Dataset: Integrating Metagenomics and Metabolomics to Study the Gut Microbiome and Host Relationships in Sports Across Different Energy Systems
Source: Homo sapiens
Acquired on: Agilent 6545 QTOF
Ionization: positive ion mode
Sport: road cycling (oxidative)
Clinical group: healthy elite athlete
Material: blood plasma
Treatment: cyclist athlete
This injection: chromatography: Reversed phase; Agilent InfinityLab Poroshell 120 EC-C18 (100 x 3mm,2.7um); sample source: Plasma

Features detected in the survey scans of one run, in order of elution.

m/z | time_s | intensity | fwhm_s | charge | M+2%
824.609 | 972 | 2.3e3 | 34 | - | -
825.654 | 972 | 1.8e3 | 35 | - | -
788.752 | 972 | 1.4e3 | 10 | - | -
814.687 | 973 | 6.6e3 | 121 | - | -
535.400 | 973 | 3.9e3 | 4 | - | -
677.560 | 973 | 3.5e3 | 24 | 1 | -
800.614 | 973 | 3.5e3 | 75 | 1 | -
751.551 | 973 | 2.7e3 | 28 | - | -
803.536 | 973 | 2.0e3 | 14 | - | -
253.253 | 974 | 2.5e3 | 4 | - | -
838.668 | 974 | 2.2e3 | 8 | - | -
770.521 | 974 | 1.6e3 | 7 | - | -
706.538 | 974 | 1.5e3 | 11 | - | -
964.437 | 974 | 1.3e3 | 18 | - | -
568.444 | 975 | 5.8e3 | 5 | - | -
299.259 | 975 | 3.8e3 | 4 | - | -
97.101 | 975 | 2.1e3 | 20 | - | -
283.263 | 975 | 1.6e3 | 7 | - | -
419.316 | 976 | 9.1e3 | 45 | - | -
159.065 | 976 | 7.7e3 | 5 | - | -
523.324 | 976 | 3.9e3 | 4 | - | -
590.454 | 976 | 3.6e3 | 29 | - | -
441.321 | 976 | 3.5e3 | 9 | - | -
341.306 | 976 | 2.4e3 | 4 | - | -
749.529 | 976 | 2.4e3 | 7 | - | -
667.644 | 976 | 2.2e3 | 18 | - | -
791.629 | 976 | 2.1e3 | 51 | - | -
762.724 | 976 | 1.7e3 | 17 | - | -
846.629 | 976 | 1.4e3 | 13 | - | -
568.468 | 976 | 1.4e3 | 7 | - | -
495.405 | 977 | 5.1e3 | 5 | - | -
477.395 | 977 | 2.8e3 | 8 | - | -
520.436 | 977 | 2.3e3 | 12 | - | -
753.518 | 977 | 2.1e3 | 7 | - | -
119.086 | 977 | 1.8e3 | 15 | - | -
419.351 | 977 | 1.6e3 | 5 | - | -
817.647 | 977 | 1.5e3 | 21 | - | -
523.436 | 978 | 5.0e3 | 5 | - | -
391.343 | 978 | 2.2e3 | 21 | - | -
921.470 | 978 | 1.4e3 | 23 | - | -
540.448 | 978 | 1.3e3 | 8 | - | -
524.417 | 979 | 7.2e3 | 5 | 1 | -
728.578 | 979 | 4.9e3 | 63 | - | -
642.631 | 979 | 4.8e3 | 8 | 1 | -
309.279 | 979 | 4.1e3 | 10 | - | -
859.603 | 979 | 2.5e3 | 62 | - | -
116.971 | 979 | 2.2e3 | 25 | - | -
865.527 | 979 | 2.0e3 | 44 | 1 | -
575.502 | 979 | 1.9e3 | 24 | - | -
149.036 | 979 | 1.8e3 | 9 | - | -
388.358 | 979 | 1.6e3 | 4 | - | -
593.434 | 979 | 1.4e3 | 6 | - | -
577.516 | 979 | 1.4e3 | 8 | - | -
284.295 | 980 | 7.0e3 | 5 | - | -
628.376 | 980 | 1.6e3 | 8 | - | -
733.612 | 981 | 2.6e3 | 48 | - | -
570.914 | 981 | 2.2e3 | 4 | - | -
868.965 | 981 | 2.0e3 | 11 | 3 | -
844.619 | 981 | 1.8e3 | 21 | - | -
749.544 | 981 | 1.7e3 | 5 | - | -
155.070 | 981 | 1.5e3 | 9 | - | -
851.254 | 982 | 3.3e3 | 13 | - | -
799.604 | 982 | 3.3e3 | 144 | - | -
719.536 | 982 | 1.7e3 | 37 | - | -
480.390 | 983 | 6.3e3 | 6 | 1 | -
1096.793 | 983 | 3.2e3 | 4 | 1 | -
548.901 | 983 | 2.8e3 | 5 | - | -
742.619 | 983 | 2.3e3 | 19 | - | -
799.635 | 983 | 2.3e3 | 9 | - | -
505.426 | 983 | 2.1e3 | 8 | - | -
503.410 | 983 | 2.0e3 | 25 | - | -
933.510 | 983 | 1.7e3 | 12 | - | -
763.641 | 983 | 1.7e3 | 17 | - | -
826.567 | 983 | 1.3e3 | 14 | - | -
856.716 | 983 | 1.3e3 | 11 | - | -
850.251 | 984 | 3.7e3 | 12 | - | -
948.728 | 984 | 1.7e3 | 9 | - | -
796.733 | 984 | 1.6e3 | 8 | - | -
876.657 | 984 | 1.5e3 | 18 | - | -
852.251 | 985 | 2.8e3 | 10 | 1 | -
748.611 | 985 | 2.1e3 | 54 | - | -
590.597 | 985 | 2.0e3 | 4 | - | -
914.679 | 985 | 1.5e3 | 11 | - | -
1052.768 | 986 | 3.7e3 | 6 | - | -
372.294 | 986 | 3.5e3 | 8 | - | -
762.698 | 986 | 2.1e3 | 13 | - | -
842.607 | 986 | 1.9e3 | 22 | - | -
790.671 | 986 | 1.8e3 | 6 | - | -
436.364 | 987 | 7.0e3 | 5 | - | -
526.887 | 987 | 3.2e3 | 4 | - | -
848.654 | 987 | 1.8e3 | 9 | - | -
184.087 | 988 | 3.7e3 | 23 | - | -
757.591 | 988 | 2.9e3 | 15 | - | -
736.578 | 988 | 2.1e3 | 33 | - | -
870.652 | 988 | 1.9e3 | 26 | - | -
753.585 | 988 | 1.9e3 | 11 | - | -
922.470 | 988 | 1.7e3 | 19 | - | -
694.141 | 988 | 1.4e3 | 12 | - | -
773.624 | 989 | 5.2e3 | 70 | 1 | -
1008.743 | 989 | 3.3e3 | 6 | - | -
762.717 | 989 | 2.0e3 | 10 | - | -
610.184 | 989 | 1.9e3 | 11 | - | -
543.429 | 989 | 1.5e3 | 22 | - | -
798.601 | 990 | 6.5e3 | 144 | - | -
319.300 | 990 | 6.2e3 | 4 | - | -
523.437 | 990 | 5.7e3 | 6 | - | -
755.543 | 990 | 1.9e3 | 13 | - | -
495.406 | 991 | 6.0e3 | 7 | - | -
517.388 | 991 | 3.8e3 | 13 | - | -
748.530 | 991 | 3.3e3 | 117 | - | -
519.405 | 991 | 2.7e3 | 11 | - | -
669.496 | 991 | 2.5e3 | 13 | - | -
840.634 | 991 | 2.2e3 | 19 | - | -
728.609 | 991 | 2.0e3 | 11 | - | -
675.509 | 991 | 1.8e3 | 8 | - | -
227.201 | 991 | 1.7e3 | 18 | - | -
775.635 | 991 | 1.6e3 | 11 | - | -
491.375 | 992 | 5.9e3 | 6 | 2 | -
267.269 | 992 | 4.1e3 | 4 | - | -
964.716 | 992 | 4.1e3 | 5 | - | -
441.299 | 992 | 4.0e3 | 6 | - | -
149.035 | 992 | 3.1e3 | 8 | - | -
815.694 | 992 | 2.9e3 | 192 | - | -
97.101 | 992 | 2.8e3 | 8 | - | -
482.861 | 992 | 2.5e3 | 5 | - | -
123.117 | 992 | 2.3e3 | 9 | - | -
753.523 | 992 | 2.1e3 | 21 | - | -
850.556 | 992 | 2.0e3 | 34 | - | -
212.238 | 992 | 1.9e3 | 57 | - | -
95.086 | 992 | 1.9e3 | 11 | - | -
600.469 | 992 | 1.8e3 | 15 | - | -
340.394 | 992 | 1.8e3 | 7 | - | -
755.583 | 992 | 1.7e3 | 9 | - | -
866.502 | 992 | 1.7e3 | 9 | - | -
122.054 | 992 | 1.6e3 | 18 | - | -
293.175 | 992 | 1.4e3 | 9 | - | -
543.400 | 992 | 1.4e3 | 8 | - | -
752.561 | 993 | 4.2e3 | 165 | - | -
814.575 | 993 | 3.5e3 | 7 | - | -
821.589 | 993 | 3.1e3 | 9 | - | -
829.611 | 993 | 3.0e3 | 24 | - | -
111.117 | 993 | 2.6e3 | 6 | - | -
85.101 | 993 | 2.6e3 | 27 | - | -
817.593 | 993 | 2.2e3 | 30 | - | -
587.514 | 993 | 2.2e3 | 6 | - | -
754.577 | 993 | 1.9e3 | 32 | - | -
648.554 | 993 | 1.8e3 | 6 | - | -
883.644 | 993 | 1.7e3 | 17 | - | -
81.070 | 993 | 1.7e3 | 11 | - | -
304.334 | 993 | 1.7e3 | 54 | - | -
422.305 | 993 | 1.6e3 | 6 | - | -
848.617 | 993 | 1.4e3 | 16 | - | -
547.521 | 994 | 6.4e3 | 8 | - | -
553.392 | 994 | 5.6e3 | 9 | 1 | -
256.264 | 994 | 4.8e3 | 4 | - | -
769.668 | 994 | 2.1e3 | 17 | - | -
563.430 | 995 | 7.4e3 | 5 | 1 | -
920.690 | 995 | 5.8e3 | 5 | 1 | -
256.301 | 995 | 1.9e3 | 20 | - | -
505.427 | 996 | 4.3e3 | 10 | - | -
547.435 | 996 | 2.3e3 | 7 | - | -
536.167 | 996 | 2.0e3 | 9 | - | -
304.228 | 997 | 4.1e3 | 5 | - | -
210.186 | 997 | 3.9e3 | 6 | - | -
360.291 | 997 | 3.8e3 | 3 | - | -
452.395 | 997 | 3.6e3 | 13 | - | -
636.593 | 997 | 2.9e3 | 9 | - | -
854.289 | 997 | 2.6e3 | 18 | - | -
871.657 | 997 | 2.0e3 | 12 | - | -
751.607 | 997 | 1.8e3 | 13 | - | -
876.663 | 998 | 7.0e3 | 6 | 1 | -
686.202 | 998 | 4.1e3 | 45 | 1 | -
692.620 | 998 | 3.5e3 | 10 | 1 | -
816.618 | 998 | 2.8e3 | 13 | - | -
543.430 | 998 | 1.8e3 | 10 | - | -
326.399 | 998 | 1.7e3 | 13 | - | -
369.429 | 998 | 1.4e3 | 10 | - | -
327.382 | 999 | 3.8e3 | 129 | - | -
748.578 | 999 | 3.4e3 | 87 | - | -
924.270 | 999 | 3.2e3 | 19 | 1 | -
565.568 | 999 | 2.4e3 | 50 | - | -
722.551 | 999 | 1.4e3 | 5 | - | -
425.306 | 1000 | 6.4e3 | 5 | - | -
305.304 | 1000 | 5.8e3 | 132 | - | -
821.623 | 1000 | 4.6e3 | 109 | - | -
742.632 | 1000 | 2.1e3 | 11 | - | -
767.691 | 1000 | 2.0e3 | 8 | - | -
719.582 | 1000 | 1.9e3 | 22 | - | -
561.488 | 1000 | 1.9e3 | 28 | - | -
949.228 | 1000 | 1.6e3 | 11 | - | -
589.446 | 1000 | 1.5e3 | 20 | - | -
425.363 | 1001 | 4.9e3 | 13 | 1 | -
155.070 | 1001 | 3.3e3 | 66 | - | -
573.450 | 1001 | 2.5e3 | 37 | - | -
119.086 | 1001 | 2.0e3 | 18 | - | -
750.578 | 1001 | 1.6e3 | 7 | - | -
310.311 | 1001 | 1.6e3 | 7 | - | -
778.692 | 1001 | 1.5e3 | 7 | - | -
900.801 | 1001 | 1.4e3 | 7 | - | -
338.378 | 1002 | 4.8e3 | 43 | 1 | -
